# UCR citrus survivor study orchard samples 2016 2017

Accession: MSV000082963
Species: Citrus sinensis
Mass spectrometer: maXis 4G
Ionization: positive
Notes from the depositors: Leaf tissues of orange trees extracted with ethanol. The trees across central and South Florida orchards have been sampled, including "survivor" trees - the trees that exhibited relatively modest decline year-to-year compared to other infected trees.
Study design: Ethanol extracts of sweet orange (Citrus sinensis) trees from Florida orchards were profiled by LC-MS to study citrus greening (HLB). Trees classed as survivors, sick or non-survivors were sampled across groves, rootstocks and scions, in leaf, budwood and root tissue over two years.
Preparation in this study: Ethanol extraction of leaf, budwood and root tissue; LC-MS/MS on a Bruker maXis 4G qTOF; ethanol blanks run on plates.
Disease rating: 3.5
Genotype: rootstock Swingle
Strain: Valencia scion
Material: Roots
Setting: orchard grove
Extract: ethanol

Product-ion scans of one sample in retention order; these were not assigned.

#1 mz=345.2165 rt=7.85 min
120.968 | 0.114
123.043 | 0.079
175.021 | 0.073
179.041 | 0.086
214.914 | 0.086
215.026 | 0.076
233.106 | 0.194
234.096 | 0.136
234.139 | 0.067
241.154 | 0.105
243.171 | 0.073
244.152 | 0.105
245.084 | 0.067
250.105 | 0.067
273.166 | 0.083
274.114 | 0.133
281.076 | 0.079
282.088 | 0.108
284.125 | 0.117
295.101 | 0.089
300.004 | 0.111
305.237 | 0.092
306.345 | 0.083
315.190 | 0.241
327.211 | 0.089
329.036 | 0.089
343.228 | 0.133
345.220 | 1.000

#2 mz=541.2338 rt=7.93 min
196.112 | 0.033
234.128 | 0.030
244.061 | 0.322
245.063 | 0.039
250.157 | 0.082
252.174 | 0.228
253.177 | 0.057
272.055 | 1.000
273.060 | 0.130
274.068 | 0.111
521.206 | 0.057
522.209 | 0.033
523.222 | 0.143
524.231 | 0.071
539.217 | 0.252
541.232 | 0.497

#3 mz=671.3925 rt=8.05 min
81.031 | 0.038
125.057 | 0.091
163.148 | 0.064
203.179 | 0.060
243.171 | 0.154
244.175 | 0.049
327.159 | 0.036
345.240 | 0.487
346.243 | 0.240
347.245 | 0.033
349.141 | 1.000
350.143 | 0.161
355.138 | 0.037
485.184 | 0.129
486.188 | 0.045

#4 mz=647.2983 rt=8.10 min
321.146 | 0.340
322.149 | 0.088
345.236 | 0.037
346.245 | 0.041
349.141 | 1.000
350.145 | 0.196

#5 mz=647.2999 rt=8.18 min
321.145 | 0.391
322.146 | 0.076
345.243 | 0.050
346.243 | 0.032
349.141 | 1.000
350.143 | 0.163
351.143 | 0.038

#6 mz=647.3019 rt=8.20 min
131.046 | 0.055
184.111 | 0.048
229.020 | 0.045
229.270 | 0.062
231.076 | 0.053
252.175 | 0.058
271.097 | 0.042
300.161 | 0.042
321.150 | 0.420
321.189 | 0.042
322.145 | 0.064
322.888 | 0.050
325.134 | 0.086
345.236 | 0.153
346.246 | 0.070
349.145 | 1.000
350.142 | 0.407
351.149 | 0.048
377.790 | 0.061
385.085 | 0.045
449.792 | 0.056
522.716 | 0.048
547.154 | 0.042
548.183 | 0.044
581.872 | 0.044
628.014 | 0.055
641.868 | 0.053
645.311 | 0.055

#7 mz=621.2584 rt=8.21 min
252.139 | 0.039
253.141 | 0.060
266.157 | 0.087
282.150 | 0.075
284.057 | 0.060
296.092 | 0.054
310.068 | 0.130
310.108 | 0.157
311.077 | 0.044
321.144 | 0.140
322.071 | 0.049
322.108 | 0.050
323.077 | 0.045
324.093 | 0.052
325.091 | 0.083
338.103 | 0.451
339.112 | 0.078
340.119 | 0.326
341.121 | 0.095
390.096 | 0.090
392.147 | 0.039
405.120 | 0.047
420.144 | 0.264
421.142 | 0.061
438.155 | 0.046
547.218 | 0.040
603.253 | 0.042
621.258 | 1.000

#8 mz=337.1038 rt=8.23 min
149.123 | 0.094
173.125 | 0.129
177.039 | 0.245
187.041 | 0.107
203.174 | 0.146
217.098 | 0.103
229.110 | 0.116
233.052 | 0.129
234.149 | 0.133
236.074 | 0.094
242.032 | 0.142
253.018 | 0.116
263.079 | 0.112
279.088 | 0.107
282.081 | 0.176
282.992 | 0.150
293.097 | 0.099
294.677 | 0.180
296.120 | 0.112
305.104 | 0.137
306.070 | 0.107
308.894 | 0.129
310.149 | 0.099
314.927 | 0.129
315.106 | 0.240
323.111 | 0.193
324.078 | 0.240
337.102 | 1.000

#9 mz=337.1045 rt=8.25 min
83.085 | 0.112
121.101 | 0.108
158.932 | 0.116
159.036 | 0.128
163.038 | 0.104
170.045 | 0.108
183.113 | 0.096
200.063 | 0.104
201.091 | 0.180
212.070 | 0.128
224.109 | 0.100
234.144 | 0.168
235.153 | 0.164
254.083 | 0.104
261.161 | 0.132
263.096 | 0.112
267.047 | 0.100
293.070 | 0.100
308.097 | 0.112
315.111 | 0.252
315.665 | 0.156
316.112 | 0.156
323.083 | 0.148
323.114 | 0.128
324.101 | 0.520
329.089 | 0.132
335.249 | 0.124
337.107 | 1.000

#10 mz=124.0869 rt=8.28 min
84.957 | 0.150
124.087 | 1.000

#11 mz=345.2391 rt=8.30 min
81.031 | 0.204
82.027 | 0.247
97.068 | 0.620
123.118 | 0.197
125.058 | 0.247
171.087 | 0.268
188.970 | 0.211
195.032 | 0.218
195.057 | 0.204
214.924 | 0.296
215.106 | 0.239
229.081 | 0.204
229.198 | 0.261
240.898 | 0.254
243.170 | 1.000
244.160 | 0.296
244.185 | 0.345
262.121 | 0.239
266.288 | 0.275
275.151 | 0.254
285.075 | 0.197
302.925 | 0.204
305.056 | 0.211
311.171 | 0.232
328.939 | 0.282
335.099 | 0.211
335.124 | 0.211
343.228 | 0.225

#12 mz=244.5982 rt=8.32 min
131.051 | 0.101
145.023 | 0.051
168.043 | 0.065
169.099 | 0.049
173.034 | 0.094
177.048 | 0.103
181.052 | 0.080
182.041 | 1.000
183.055 | 0.052
183.084 | 0.080
188.065 | 0.068
189.051 | 0.270
190.059 | 0.052
191.046 | 0.213
192.070 | 0.051
192.094 | 0.049
195.053 | 0.196
199.073 | 0.063
201.068 | 0.153
210.074 | 0.876
213.076 | 0.092
219.079 | 0.352
222.081 | 0.401
225.090 | 0.058
230.937 | 0.053
231.089 | 0.054
233.084 | 0.100
242.094 | 0.252

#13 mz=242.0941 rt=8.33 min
121.100 | 0.152
123.123 | 0.098
131.049 | 0.314
139.047 | 0.104
141.067 | 0.101
144.033 | 0.154
153.041 | 0.085
155.057 | 0.082
164.033 | 0.074
168.045 | 0.082
177.049 | 0.146
182.042 | 0.561
183.046 | 0.090
183.079 | 0.112
189.057 | 0.165
191.046 | 0.417
195.052 | 0.351
200.206 | 0.128
201.065 | 0.074
210.073 | 1.000
212.769 | 0.077
218.038 | 0.074
218.075 | 0.242
219.083 | 0.154
222.069 | 0.074
227.100 | 0.077
233.086 | 0.205
242.092 | 0.269

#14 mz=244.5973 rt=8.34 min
131.050 | 0.063
144.032 | 0.052
151.062 | 0.044
153.038 | 0.138
155.029 | 0.041
156.088 | 0.044
159.037 | 0.053
164.036 | 0.056
173.038 | 0.122
182.041 | 0.506
186.049 | 0.052
189.054 | 0.297
189.094 | 0.043
190.062 | 0.052
191.045 | 0.308
192.064 | 0.086
196.059 | 0.041
201.065 | 0.151
210.072 | 1.000
211.075 | 0.087
213.079 | 0.055
219.077 | 0.372
222.080 | 0.190
228.087 | 0.125
231.087 | 0.048
233.090 | 0.190
241.089 | 0.047
242.099 | 0.122

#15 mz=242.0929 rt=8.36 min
81.069 | 0.145
97.098 | 0.110
109.097 | 0.114
119.088 | 0.342
147.052 | 0.136
153.036 | 0.110
160.127 | 0.136
167.083 | 0.118
173.035 | 0.171
173.059 | 0.180
177.038 | 0.206
182.042 | 0.404
189.055 | 0.268
192.052 | 0.110
195.050 | 0.272
199.107 | 0.114
199.216 | 0.114
200.193 | 0.114
201.064 | 0.456
203.074 | 0.167
210.072 | 1.000
214.061 | 0.219
216.189 | 0.145
218.068 | 0.197
218.100 | 0.127
219.075 | 0.675
222.103 | 0.158
227.069 | 0.184

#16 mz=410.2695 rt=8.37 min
104.963 | 0.048
105.072 | 0.038
121.028 | 0.138
123.015 | 0.035
161.134 | 0.092
162.052 | 0.032
164.069 | 0.105
180.066 | 0.720
181.068 | 0.132
203.160 | 0.033
213.053 | 0.039
248.128 | 0.094
299.160 | 0.033
304.073 | 0.032
310.914 | 0.043
327.728 | 0.032
332.208 | 0.036
342.221 | 0.066
349.138 | 0.055
365.860 | 0.040
370.877 | 0.048
371.148 | 0.036
373.650 | 0.039
373.947 | 0.048
375.064 | 0.035
388.886 | 0.034
405.130 | 0.037
410.268 | 1.000

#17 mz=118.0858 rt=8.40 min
103.951 | 0.047
118.086 | 1.000

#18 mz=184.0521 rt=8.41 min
83.058 | 0.148
97.968 | 0.090
113.963 | 0.057
115.999 | 0.109
138.952 | 0.100
141.955 | 0.138
143.959 | 0.281
152.030 | 0.324
158.986 | 0.105
159.969 | 0.176
161.015 | 0.090
161.037 | 0.114
170.043 | 1.000
171.045 | 0.229
173.113 | 0.157
178.054 | 0.152
179.051 | 0.190
181.205 | 0.105
182.054 | 0.124

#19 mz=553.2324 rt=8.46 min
128.859 | 0.036
186.061 | 0.040
214.051 | 0.040
232.105 | 0.071
243.056 | 0.065
250.158 | 0.246
258.077 | 0.521
259.079 | 0.138
268.165 | 0.084
272.084 | 0.054
273.064 | 0.043
284.094 | 0.036
286.071 | 0.770
287.075 | 0.121
288.087 | 0.118
310.104 | 0.115
312.121 | 0.061
325.160 | 0.036
338.104 | 0.119
339.102 | 0.039
366.255 | 0.036
421.485 | 0.044
535.217 | 0.111
536.223 | 0.072
537.212 | 0.044
551.214 | 0.046
551.319 | 0.050
553.234 | 1.000

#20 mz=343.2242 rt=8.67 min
119.082 | 0.170
125.062 | 0.126
135.118 | 0.057
141.021 | 0.052
143.877 | 0.052
163.075 | 0.052
189.100 | 0.071
194.106 | 0.062
195.053 | 0.170
202.171 | 0.054
214.044 | 0.052
219.173 | 0.071
225.101 | 0.059
241.155 | 0.054
271.097 | 0.052
276.093 | 0.108
287.064 | 0.076
292.194 | 0.052
295.242 | 0.096
299.097 | 0.084
310.885 | 0.074
311.072 | 0.057
314.984 | 0.069
317.029 | 0.081
317.097 | 0.091
320.266 | 0.054
341.263 | 0.069
343.225 | 1.000

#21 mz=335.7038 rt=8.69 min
95.086 | 0.412
121.094 | 0.569
123.083 | 0.686
133.100 | 0.471
143.084 | 0.863
157.017 | 0.608
159.117 | 0.706
172.819 | 0.490
175.003 | 0.686
177.044 | 0.824
195.103 | 0.902
199.135 | 0.529
204.051 | 0.569
215.069 | 0.510
226.062 | 0.471
229.078 | 0.412
242.053 | 0.569
246.875 | 0.843
251.062 | 0.412
261.109 | 0.431
267.093 | 0.529
276.884 | 0.412
289.250 | 0.490
304.167 | 0.745
315.104 | 0.510
315.198 | 0.784
316.204 | 0.549
324.176 | 1.000

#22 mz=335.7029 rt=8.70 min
83.083 | 0.453
85.066 | 0.359
111.041 | 0.390
123.120 | 0.500
125.117 | 0.422
133.978 | 0.359
154.123 | 0.406
169.103 | 0.344
195.048 | 0.578
196.114 | 0.437
197.040 | 0.375
198.045 | 0.406
217.079 | 0.437
219.057 | 0.390
233.075 | 1.000
248.174 | 0.656
255.140 | 0.734
270.107 | 0.453
282.155 | 0.500
292.677 | 0.687
296.212 | 0.390
306.171 | 0.406
315.188 | 0.406
315.676 | 0.390
316.664 | 0.375
316.692 | 0.406
317.252 | 0.500
317.903 | 0.344

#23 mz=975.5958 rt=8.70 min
334.119 | 0.080
335.122 | 0.052
403.187 | 0.170
404.194 | 0.044
493.327 | 0.140
594.378 | 0.032
595.398 | 1.000
596.400 | 0.354
597.401 | 0.092
613.412 | 0.059
975.604 | 0.061

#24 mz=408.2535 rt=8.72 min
86.022 | 0.053
108.078 | 0.026
121.026 | 0.097
136.073 | 0.037
152.071 | 0.039
164.071 | 0.094
168.040 | 0.022
169.068 | 0.026
173.096 | 0.036
174.098 | 0.051
180.066 | 0.050
187.076 | 0.155
188.075 | 0.026
226.108 | 0.022
228.113 | 0.027
230.066 | 0.027
230.110 | 0.068
231.089 | 0.038
246.110 | 0.714
247.115 | 0.108
267.066 | 0.032
269.182 | 0.027
313.151 | 0.031
359.090 | 0.022
381.860 | 0.022
387.202 | 0.064
387.666 | 0.022
408.255 | 1.000

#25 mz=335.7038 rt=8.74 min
95.084 | 0.284
97.987 | 0.253
126.059 | 0.263
141.083 | 0.253
159.030 | 1.000
168.060 | 0.284
175.152 | 0.305
177.007 | 0.274
183.105 | 0.253
187.155 | 0.442
195.058 | 0.547
197.011 | 0.316
215.062 | 0.516
215.104 | 0.400
252.179 | 0.242
253.110 | 0.263
267.030 | 0.295
273.056 | 0.253
284.075 | 0.326
294.173 | 0.242
296.896 | 0.295
302.682 | 0.316
305.187 | 0.748
305.681 | 0.463
306.173 | 0.568
314.703 | 0.389
316.189 | 0.242
333.177 | 0.337

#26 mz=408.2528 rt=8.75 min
115.050 | 0.056
121.030 | 0.139
134.057 | 0.064
147.072 | 0.085
174.096 | 0.059
179.009 | 0.064
180.077 | 0.075
187.077 | 0.144
191.789 | 0.071
210.142 | 0.054
225.093 | 0.059
230.117 | 0.111
246.077 | 0.071
246.113 | 0.972
247.087 | 0.089
247.112 | 0.148
253.197 | 0.066
265.109 | 0.059
321.064 | 0.054
359.189 | 0.059
366.205 | 0.054
378.146 | 0.094
387.191 | 0.127
387.688 | 0.064
389.741 | 0.078
399.206 | 0.056
403.429 | 0.075
408.255 | 1.000

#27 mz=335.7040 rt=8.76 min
95.086 | 0.816
97.099 | 0.462
115.978 | 0.369
119.084 | 0.492
121.101 | 0.369
123.118 | 0.462
133.099 | 0.415
142.063 | 0.385
151.062 | 0.415
161.129 | 0.492
182.099 | 0.446
195.109 | 0.431
218.068 | 0.431
233.063 | 0.446
258.156 | 0.415
280.143 | 0.492
285.162 | 0.415
305.188 | 0.600
305.361 | 0.385
306.178 | 0.385
308.079 | 0.415
310.077 | 0.400
314.174 | 0.738
315.106 | 0.431
315.188 | 1.000
316.108 | 0.723
319.127 | 0.400
327.155 | 0.400

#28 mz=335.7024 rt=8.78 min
110.110 | 0.584
117.999 | 0.477
141.023 | 0.369
149.056 | 0.492
159.032 | 0.369
159.117 | 0.554
171.115 | 0.431
177.043 | 0.600
189.125 | 0.415
195.054 | 0.385
195.113 | 0.492
258.117 | 0.385
287.144 | 0.415
294.166 | 0.415
294.677 | 0.800
299.223 | 0.385
304.168 | 0.431
305.185 | 1.000
305.693 | 0.723
306.074 | 0.523
310.104 | 0.431
312.872 | 0.446
313.034 | 0.508
314.166 | 0.615
314.699 | 0.523
315.675 | 0.400
323.126 | 0.708
323.166 | 0.400

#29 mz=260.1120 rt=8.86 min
147.060 | 0.114
171.078 | 0.123
189.052 | 0.310
191.036 | 0.121
191.054 | 0.145
200.059 | 0.139
201.055 | 0.173
202.075 | 0.116
205.048 | 0.316
209.066 | 0.131
213.049 | 0.158
215.074 | 0.141
216.076 | 0.154
217.050 | 0.320
218.054 | 0.116
219.082 | 0.112
226.063 | 0.133
227.071 | 0.596
228.090 | 0.686
229.049 | 1.000
229.090 | 0.133
230.053 | 0.220
237.095 | 0.576
239.083 | 0.154
243.064 | 0.133
244.074 | 0.206
249.109 | 0.303
258.113 | 0.278

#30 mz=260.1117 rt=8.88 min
161.058 | 0.122
162.062 | 0.081
171.081 | 0.058
173.059 | 0.087
177.057 | 0.085
187.038 | 0.080
189.053 | 0.097
200.059 | 0.073
201.054 | 0.234
203.033 | 0.268
205.050 | 0.336
213.049 | 0.148
217.049 | 0.304
222.081 | 0.154
227.067 | 0.212
228.087 | 0.361
229.047 | 1.000
230.055 | 0.081
231.054 | 0.078
231.243 | 0.064
237.053 | 0.078
237.095 | 0.309
242.950 | 0.059
243.065 | 0.121
244.067 | 0.199
249.108 | 0.177
254.958 | 0.063
257.085 | 0.095

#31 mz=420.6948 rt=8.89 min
93.072 | 0.073
119.052 | 0.054
147.107 | 0.050
183.035 | 0.044
183.117 | 0.050
257.065 | 0.063
289.085 | 0.044
305.167 | 0.059
317.109 | 0.047
366.146 | 0.045
367.117 | 0.054
375.155 | 0.077
377.207 | 0.066
380.373 | 0.060
384.165 | 0.059
384.653 | 0.047
385.004 | 0.059
400.188 | 0.098
400.685 | 0.069
409.184 | 1.000
409.420 | 0.045
409.689 | 0.704
410.179 | 0.112
410.665 | 0.091
411.176 | 0.076
418.187 | 0.236
418.689 | 0.172
419.161 | 0.112

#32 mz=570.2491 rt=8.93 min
216.063 | 0.021
226.048 | 0.024
242.046 | 0.050
252.174 | 0.032
256.058 | 0.039
258.074 | 0.030
268.063 | 0.031
269.072 | 0.025
272.049 | 0.061
282.079 | 0.036
286.072 | 0.070
297.065 | 0.025
322.105 | 0.025
324.096 | 0.022
326.137 | 0.183
328.135 | 0.027
341.119 | 0.024
343.224 | 0.066
345.229 | 0.037
354.134 | 0.311
355.138 | 0.054
502.178 | 0.055
523.242 | 0.023
540.242 | 0.025
552.236 | 0.031
553.247 | 0.023
568.233 | 0.106
570.249 | 1.000

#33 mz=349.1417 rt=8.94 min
83.076 | 0.058
197.083 | 0.058
198.018 | 0.047
201.009 | 0.090
205.045 | 0.047
207.110 | 0.063
211.072 | 0.079
215.145 | 0.063
229.086 | 0.055
230.095 | 0.093
230.901 | 0.049
231.114 | 0.085
255.916 | 0.063
256.041 | 0.049
265.169 | 0.085
294.361 | 0.066
297.003 | 0.060
300.903 | 0.068
303.190 | 0.126
313.142 | 0.118
317.176 | 0.186
329.865 | 0.060
329.882 | 0.063
332.031 | 0.060
333.094 | 0.074
335.188 | 0.093
347.262 | 0.099
349.137 | 1.000

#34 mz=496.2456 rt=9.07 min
119.027 | 0.107
119.086 | 0.107
175.082 | 0.161
181.089 | 0.286
182.086 | 0.150
186.094 | 0.261
196.113 | 0.161
215.035 | 0.179
222.130 | 0.143
234.127 | 0.268
245.073 | 0.111
250.160 | 0.139
251.163 | 0.204
252.173 | 0.875
253.176 | 0.114
257.042 | 0.218
257.080 | 1.000
258.083 | 0.357
268.132 | 0.114
308.175 | 0.107
313.149 | 0.711
363.108 | 0.107
401.338 | 0.136
401.706 | 0.107
404.835 | 0.129
450.476 | 0.111
473.184 | 0.164
496.245 | 0.796

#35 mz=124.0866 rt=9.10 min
84.959 | 0.112
124.086 | 1.000

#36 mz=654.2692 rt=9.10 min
212.109 | 0.015
213.087 | 0.027
252.060 | 0.018
257.073 | 0.020
270.038 | 0.022
296.046 | 0.015
303.178 | 0.016
308.054 | 0.025
310.108 | 0.194
311.110 | 0.034
322.108 | 0.024
323.079 | 0.033
338.069 | 0.027
338.103 | 0.298
339.106 | 0.087
340.110 | 0.016
352.122 | 0.017
534.182 | 0.025
552.194 | 0.031
553.200 | 0.022
554.212 | 0.034
555.224 | 0.019
570.211 | 0.109
571.208 | 0.020
571.236 | 0.016
593.400 | 0.017
651.370 | 0.015
654.271 | 1.000

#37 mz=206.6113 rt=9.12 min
79.055 | 0.059
84.958 | 0.061
95.075 | 0.057
107.047 | 0.072
110.975 | 0.074
117.072 | 0.081
119.084 | 0.054
121.064 | 0.063
128.983 | 0.054
132.040 | 0.054
141.059 | 0.052
141.094 | 0.061
146.996 | 0.076
149.129 | 0.085
154.102 | 0.089
156.073 | 0.052
164.103 | 0.068
173.108 | 0.118
181.109 | 0.113
186.095 | 0.072
187.097 | 0.057
189.001 | 0.078
190.107 | 0.061
194.167 | 0.054
194.882 | 0.065
195.103 | 0.721
200.977 | 0.054
204.109 | 1.000

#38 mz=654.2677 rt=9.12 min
186.780 | 0.027
196.116 | 0.051
219.067 | 0.025
235.130 | 0.025
255.052 | 0.030
284.166 | 0.094
302.174 | 0.046
308.063 | 0.025
310.108 | 0.221
311.113 | 0.049
313.141 | 0.044
319.165 | 0.026
323.096 | 0.031
323.110 | 0.032
326.176 | 0.026
327.157 | 0.039
336.088 | 0.038
338.102 | 0.215
339.110 | 0.070
371.841 | 0.025
481.274 | 0.025
484.328 | 0.029
539.338 | 0.031
552.202 | 0.033
554.197 | 0.037
555.224 | 0.030
570.219 | 0.095
654.267 | 1.000

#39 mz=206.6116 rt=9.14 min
81.064 | 0.051
91.059 | 0.046
95.084 | 0.053
110.975 | 0.076
121.098 | 0.055
123.039 | 0.064
128.988 | 0.079
133.075 | 0.037
133.104 | 0.049
135.040 | 0.039
140.088 | 0.044
143.994 | 0.056
144.089 | 0.032
146.996 | 0.083
153.092 | 0.033
155.087 | 0.035
161.089 | 0.033
164.104 | 0.072
169.016 | 0.037
169.108 | 0.034
173.110 | 0.047
182.116 | 0.054
183.111 | 0.064
186.105 | 0.071
190.103 | 0.042
195.103 | 0.549
204.109 | 1.000
205.111 | 0.088

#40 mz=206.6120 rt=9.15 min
79.055 | 0.032
81.069 | 0.039
93.069 | 0.067
95.085 | 0.059
97.101 | 0.031
110.975 | 0.036
121.099 | 0.047
128.985 | 0.053
135.119 | 0.085
143.996 | 0.046
146.996 | 0.040
149.071 | 0.032
152.063 | 0.037
152.105 | 0.054
153.088 | 0.035
159.034 | 0.041
161.012 | 0.069
164.103 | 0.100
172.101 | 0.061
173.116 | 0.048
181.108 | 0.080
186.097 | 0.032
190.112 | 0.054
195.104 | 0.340
196.106 | 0.034
197.096 | 0.052
204.107 | 1.000
204.151 | 0.044

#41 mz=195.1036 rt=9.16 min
81.072 | 0.236
95.086 | 0.236
96.091 | 0.205
110.975 | 0.220
121.098 | 0.252
123.017 | 0.260
123.071 | 0.205
124.022 | 0.236
140.079 | 0.220
142.060 | 0.220
146.995 | 0.323
149.961 | 0.197
152.996 | 0.236
161.036 | 0.260
165.008 | 0.197
165.075 | 0.268
168.100 | 0.213
170.043 | 0.551
172.100 | 0.315
174.080 | 0.220
175.101 | 0.276
177.058 | 0.268
182.055 | 0.268
184.055 | 0.228
186.098 | 0.622
186.797 | 0.252
193.055 | 0.835
195.105 | 1.000

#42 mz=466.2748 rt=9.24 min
168.083 | 0.035
172.111 | 0.040
181.081 | 0.038
196.111 | 0.033
206.100 | 0.033
208.083 | 0.035
219.118 | 0.032
220.113 | 0.167
221.118 | 0.069
229.088 | 0.081
232.111 | 0.032
233.095 | 0.042
234.128 | 0.130
235.135 | 0.096
236.143 | 0.083
250.159 | 0.970
251.161 | 0.184
252.176 | 0.037
260.140 | 0.038
261.158 | 0.036
288.174 | 0.039
316.202 | 0.107
330.152 | 0.035
339.285 | 0.063
341.123 | 0.034
394.173 | 0.059
448.246 | 0.063
466.275 | 1.000

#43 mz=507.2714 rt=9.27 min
163.149 | 0.171
191.034 | 0.214
203.034 | 0.481
217.052 | 0.242
219.025 | 0.161
227.037 | 0.180
229.054 | 0.183
231.065 | 0.292
241.049 | 0.140
243.063 | 0.289
250.170 | 0.155
251.162 | 0.149
255.066 | 0.503
257.071 | 0.171
260.106 | 0.165
271.062 | 0.295
273.075 | 0.155
287.126 | 0.183
288.900 | 0.143
297.123 | 0.140
299.127 | 0.193
415.107 | 1.000
416.117 | 0.155
429.190 | 0.134
433.115 | 0.165
483.176 | 0.230
484.176 | 0.130
507.270 | 0.929

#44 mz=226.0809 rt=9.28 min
90.977 | 0.692
93.986 | 0.400
147.046 | 0.385
156.981 | 0.461
158.072 | 0.400
159.047 | 0.923
165.053 | 0.600
168.058 | 0.431
169.060 | 0.569
174.990 | 0.369
175.040 | 1.000
176.038 | 0.631
180.064 | 0.400
187.038 | 0.631
187.058 | 0.461
190.072 | 0.415
194.062 | 0.984
199.040 | 0.400
201.056 | 0.431
203.063 | 0.431
203.084 | 0.539
207.058 | 0.785
212.073 | 0.400
213.050 | 0.631
215.075 | 0.569
221.151 | 0.431
224.086 | 0.754
226.085 | 0.908

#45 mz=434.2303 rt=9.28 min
132.035 | 0.051
132.049 | 0.093
146.060 | 0.140
146.841 | 0.046
147.066 | 0.072
172.112 | 0.071
174.056 | 0.217
186.054 | 0.165
214.096 | 0.049
215.081 | 0.045
228.140 | 0.047
242.117 | 0.283
250.161 | 0.051
264.099 | 0.224
285.063 | 0.041
310.183 | 0.057
313.146 | 0.057
324.122 | 0.051
342.140 | 0.355
343.140 | 0.130
347.104 | 0.048
348.136 | 0.042
351.139 | 0.098
352.142 | 0.048
366.165 | 0.416
367.155 | 0.042
399.715 | 0.055
434.231 | 1.000

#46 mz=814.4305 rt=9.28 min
174.054 | 0.034
186.055 | 0.059
242.117 | 0.107
264.098 | 0.034
334.117 | 0.050
335.124 | 0.083
366.169 | 0.308
367.169 | 0.093
403.189 | 0.118
434.230 | 1.000
435.233 | 0.240
436.238 | 0.035

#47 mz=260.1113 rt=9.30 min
78.080 | 0.149
97.970 | 0.107
139.985 | 0.114
161.034 | 0.114
176.043 | 0.140
189.028 | 0.130
189.056 | 0.146
199.077 | 0.179
201.056 | 0.299
203.024 | 0.244
203.068 | 0.425
205.049 | 0.484
211.049 | 0.120
212.068 | 0.269
213.048 | 0.218
214.062 | 0.195
215.075 | 0.315
216.065 | 0.117
217.047 | 0.545
218.050 | 0.114
221.070 | 0.214
224.078 | 0.140
225.066 | 0.172
227.071 | 0.441
229.049 | 1.000
230.046 | 0.123
244.071 | 0.399
258.082 | 0.149

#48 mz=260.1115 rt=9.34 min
85.101 | 0.123
128.060 | 0.091
140.020 | 0.091
169.057 | 0.091
170.217 | 0.118
174.032 | 0.190
177.057 | 0.104
187.044 | 0.171
189.053 | 0.455
201.053 | 0.155
203.063 | 0.142
205.049 | 0.425
212.069 | 0.270
212.982 | 0.107
213.037 | 0.091
213.055 | 0.115
214.053 | 0.144
215.033 | 0.152
217.047 | 0.241
224.059 | 0.104
224.076 | 0.139
227.070 | 0.540
228.077 | 0.179
229.049 | 1.000
230.052 | 0.187
240.008 | 0.094
244.073 | 0.198
257.074 | 0.126

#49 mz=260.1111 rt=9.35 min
111.985 | 0.055
116.974 | 0.092
159.043 | 0.053
161.040 | 0.053
161.065 | 0.062
173.057 | 0.094
177.057 | 0.061
180.059 | 0.052
189.055 | 0.163
194.059 | 0.086
201.051 | 0.134
203.063 | 0.130
205.049 | 0.450
212.070 | 0.097
213.057 | 0.187
216.782 | 0.062
217.049 | 0.289
217.081 | 0.080
218.023 | 0.053
226.080 | 0.064
227.071 | 0.191
227.196 | 0.056
229.048 | 1.000
230.057 | 0.084
231.060 | 0.055
231.096 | 0.095
243.067 | 0.069
244.072 | 0.116

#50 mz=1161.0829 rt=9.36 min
334.116 | 0.113
335.125 | 0.261
336.134 | 0.067
341.125 | 0.161
403.187 | 1.000
404.193 | 0.220
488.186 | 0.638
488.687 | 0.408
489.189 | 0.201
489.672 | 0.057
522.222 | 0.181
522.719 | 0.147
523.222 | 0.069
556.251 | 0.283
556.748 | 0.174
590.282 | 0.144
590.781 | 0.113
780.379 | 0.597
780.883 | 0.610
781.387 | 0.231
781.888 | 0.194
782.382 | 0.064
783.389 | 0.338
784.390 | 0.164
970.475 | 0.076
970.986 | 0.117
971.487 | 0.081
971.987 | 0.064

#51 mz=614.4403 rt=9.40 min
83.049 | 0.028
85.027 | 0.024
133.098 | 0.049
136.120 | 0.032
145.102 | 0.047
149.132 | 0.030
157.099 | 0.032
177.037 | 0.022
189.094 | 0.031
189.157 | 0.032
200.137 | 0.024
250.160 | 0.050
295.250 | 0.046
302.102 | 0.027
313.146 | 0.026
339.887 | 0.026
358.233 | 0.028
435.327 | 0.029
437.815 | 0.032
453.349 | 0.022
499.173 | 0.027
537.308 | 0.022
547.193 | 0.027
553.170 | 0.028
567.249 | 0.028
573.022 | 0.028
575.243 | 0.042
614.442 | 1.000
